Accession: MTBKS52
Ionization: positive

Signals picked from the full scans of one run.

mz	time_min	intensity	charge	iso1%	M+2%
103.959	17.90	1.3e1	-	-	-
420.785	17.91	2.9e1	-	-	-
167.988	17.91	1.3e1	-	-	-
187.959	17.92	2.3e1	-	-	-
363.788	17.93	5.4e1	-	-	-
112.014	17.93	4.5e1	-	-	-
117.932	17.93	3.0e1	-	-	-
190.974	17.93	1.0e1	-	-	-
110.519	17.94	4.4e1	-	-	-
244.872	17.94	2.3e1	-	-	-
122.965	17.94	1.4e1	-	-	-
148.469	17.94	1.2e1	-	-	-
127.457	17.95	2.1e1	-	-	-
311.853	17.95	2.0e1	-	-	-
560.675	17.95	1.2e1	-	-	-
414.746	17.96	6.0e1	-	-	-
152.998	17.96	2.6e1	-	-	-
291.862	17.96	1.8e1	-	-	-
112.958	17.97	6.6e1	-	-	-
309.848	17.97	3.1e1	-	-	-
503.755	17.97	3.0e1	-	-	-
125.470	17.97	2.7e1	-	-	-
109.022	17.97	2.2e1	-	-	-
406.794	17.98	1.7e1	-	-	-
462.742	17.98	1.7e1	-	-	-
405.790	17.98	1.7e1	-	-	-
537.708	17.98	1.3e1	-	-	-
725.595	17.98	1.0e1	-	-	-
185.963	17.99	6.6e1	-	-	-
386.834	17.99	5.1e1	-	-	-
415.755	17.99	3.0e1	-	-	-
200.993	17.99	1.9e1	-	-	-
246.405	17.99	1.5e1	-	-	-
383.830	17.99	1.5e1	-	-	-
166.445	17.99	1.2e1	-	-	-
136.458	18.00	2.4e1	-	-	-
578.656	18.00	2.4e1	-	-	-
185.914	18.00	2.3e1	-	-	-
425.776	18.00	1.7e1	-	-	-
310.850	18.00	6.1e1	-	-	-
